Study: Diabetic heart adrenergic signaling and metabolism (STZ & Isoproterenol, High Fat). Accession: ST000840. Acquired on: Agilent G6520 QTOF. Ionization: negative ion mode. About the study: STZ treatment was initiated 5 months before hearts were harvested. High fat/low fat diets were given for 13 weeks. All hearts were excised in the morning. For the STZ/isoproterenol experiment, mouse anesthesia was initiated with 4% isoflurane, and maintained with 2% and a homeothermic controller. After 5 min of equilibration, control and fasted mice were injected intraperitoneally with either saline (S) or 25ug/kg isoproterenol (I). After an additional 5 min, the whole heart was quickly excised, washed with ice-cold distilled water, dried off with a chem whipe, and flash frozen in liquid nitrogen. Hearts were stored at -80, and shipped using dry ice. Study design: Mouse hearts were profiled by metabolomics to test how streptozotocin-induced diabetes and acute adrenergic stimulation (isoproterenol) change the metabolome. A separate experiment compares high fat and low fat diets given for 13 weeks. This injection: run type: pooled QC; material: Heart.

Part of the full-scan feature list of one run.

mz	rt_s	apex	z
603.940	1506	9.0e2	-
176.038	1510	8.3e2	-
287.901	1511	1.4e3	-
268.889	1511	8.2e2	-
174.949	1512	1.5e3	-
230.907	1514	9.1e2	-
173.950	1515	2.3e3	-
260.908	1515	1.3e3	-
398.850	1516	1.0e3	-
155.940	1518	1.6e3	-
440.859	1522	1.2e3	-
1121.990	1524	9.1e2	-
965.973	1528	1.7e3	-
366.874	1528	1.0e3	-
136.930	1530	3.8e3	-
442.002	1530	8.3e2	-
116.951	1531	1.5e3	-
318.873	1531	9.9e2	-
808.085	1533	9.9e2	1
332.847	1533	9.4e2	-
207.060	1534	2.1e3	-
808.093	1535	1.2e3	1
224.997	1535	8.6e2	-
276.922	1535	8.4e2	-
116.954	1537	2.0e3	-
314.893	1537	1.1e3	-
230.906	1539	8.6e2	-
174.947	1541	2.0e3	-
311.894	1542	8.7e2	-
372.958	1545	9.0e2	-
194.914	1546	1.6e3	-
364.876	1553	2.1e3	1
116.955	1554	1.5e3	-
312.895	1555	2.4e3	-
194.917	1555	1.9e3	-
311.896	1557	1.0e3	-
293.880	1561	1.0e3	-
294.877	1563	9.3e2	-
397.851	1564	1.2e3	-
370.853	1566	8.3e2	-
156.939	1567	1.5e3	-
293.877	1567	9.9e2	-
260.909	1568	1.3e3	-
314.895	1568	1.1e3	-
272.873	1569	2.3e3	1
260.911	1571	1.1e3	-
314.890	1571	9.0e2	-
398.848	1571	8.5e2	-
335.890	1572	1.6e3	-
440.858	1572	1.3e3	1
380.892	1573	8.5e2	-
116.955	1574	1.6e3	-
318.874	1574	9.5e2	-
395.853	1575	9.2e2	-
191.011	1576	1.9e3	-
259.911	1576	1.6e3	-
311.894	1576	9.3e2	-
744.060	1577	2.9e3	1
257.915	1577	2.3e3	-
371.527	1578	1.5e3	-
262.995	1579	3.1e3	-
338.884	1579	1.4e3	-
447.987	1581	3.0e3	-
766.079	1581	1.3e3	-
350.846	1582	8.8e2	-
330.902	1583	1.1e3	-
372.958	1584	1.1e3	-
505.970	1587	1.9e3	-
332.847	1589	9.5e2	-
366.876	1591	9.0e2	-
330.850	1591	8.8e2	-
574.291	1591	8.4e2	-
287.901	1593	1.6e3	-
330.904	1595	1.2e3	-
489.261	1595	1.0e3	-
517.256	1595	9.9e2	-
432.250	1596	1.2e3	-
486.239	1596	1.1e3	-
501.253	1596	1.1e3	-
448.251	1596	9.1e2	-
247.035	1596	8.7e2	-
174.947	1597	1.5e3	-
268.890	1597	9.7e2	-
463.255	1597	9.2e2	-
682.326	1597	9.0e2	-
462.248	1597	8.9e2	-
234.913	1598	3.9e3	-
635.338	1598	1.2e3	-
671.327	1598	1.1e3	-
661.343	1598	1.0e3	-
675.336	1598	9.6e2	1
682.336	1598	8.8e2	-
196.896	1599	1.8e3	-
661.351	1599	1.2e3	-
503.264	1599	1.2e3	-
475.285	1599	1.1e3	-
663.334	1599	1.0e3	-
645.330	1599	9.3e2	-
683.326	1599	9.3e2	-
729.361	1599	8.3e2	-
233.915	1600	4.5e3	-
258.978	1600	1.9e3	-
461.266	1600	1.8e3	-
617.324	1600	1.4e3	-
637.325	1600	1.1e3	-
697.331	1600	1.0e3	1
689.335	1600	1.0e3	1
727.343	1600	9.4e2	1
783.395	1600	9.2e2	-
529.277	1600	9.0e2	-
210.922	1601	2.8e3	-
416.254	1601	1.3e3	-
446.256	1601	1.1e3	-
685.335	1601	9.3e2	-
404.217	1601	8.5e2	-
757.364	1601	8.4e2	-
288.899	1602	4.3e3	-
214.905	1602	2.0e3	-
487.267	1602	1.9e3	-
755.383	1602	1.0e3	-
209.925	1602	8.9e2	-
617.329	1603	1.5e3	-
607.359	1603	1.5e3	-
700.353	1603	1.3e3	-
753.353	1603	1.3e3	1
581.344	1603	1.2e3	1
515.266	1603	9.4e2	-
709.336	1603	9.4e2	-
618.325	1603	8.9e2	-
729.340	1603	8.7e2	-
433.279	1604	3.3e3	-
461.261	1604	2.1e3	-
447.260	1604	1.6e3	-
601.300	1604	1.4e3	1
138.932	1604	9.2e2	-
699.358	1605	1.8e3	-
449.272	1605	1.7e3	-
673.338	1605	1.6e3	1
701.353	1605	1.0e3	-
791.367	1605	8.8e2	-
489.268	1606	1.3e3	-
643.338	1606	1.2e3	-
407.265	1608	2.0e3	1
157.116	1608	1.8e3	-
434.280	1608	1.3e3	-
242.167	1608	1.2e3	-
459.290	1609	9.9e2	-
565.256	1611	3.7e3	1
290.046	1611	1.7e3	-
563.236	1611	1.7e3	1
463.268	1611	1.0e3	-
619.318	1611	1.0e3	-
230.977	1611	9.8e2	-
309.089	1611	8.8e2	-
589.257	1612	1.4e3	-
259.912	1612	1.4e3	-
609.328	1612	8.3e2	-
611.296	1613	2.5e3	1
679.198	1613	1.5e3	1
673.345	1613	1.2e3	-
563.100	1613	1.1e3	-
509.117	1613	9.4e2	-
403.001	1614	1.1e3	-
393.019	1614	1.1e3	-
110.998	1614	1.0e3	-
346.053	1614	8.9e2	-
146.021	1614	8.6e2	-
171.131	1616	2.6e3	-
194.901	1616	2.5e3	-
390.237	1616	9.3e2	-
567.270	1617	4.6e3	1
479.284	1617	1.5e3	1
280.972	1617	1.2e3	-
591.276	1618	4.6e3	1
667.302	1618	1.4e3	1
335.176	1618	1.1e3	-
938.973	1618	1.0e3	-
330.906	1619	9.9e2	-
399.039	1620	3.0e3	1
435.263	1620	8.3e2	-
380.963	1622	2.6e3	-
449.276	1622	1.3e3	-
444.961	1623	1.1e3	-
430.959	1624	3.5e3	-
494.954	1624	1.9e3	-
194.902	1625	2.5e3	-
325.016	1625	1.2e3	-
480.956	1626	2.2e3	-
639.321	1626	1.9e3	1
423.032	1626	1.1e3	-
199.160	1626	9.2e2	-
639.328	1627	2.0e3	1
544.949	1627	1.5e3	-
603.941	1628	1.7e3	-
665.334	1628	8.9e2	1
530.951	1629	1.1e3	-
591.312	1629	8.7e2	-
433.281	1631	1.9e3	-
435.249	1631	9.5e2	-
409.223	1633	3.4e3	1
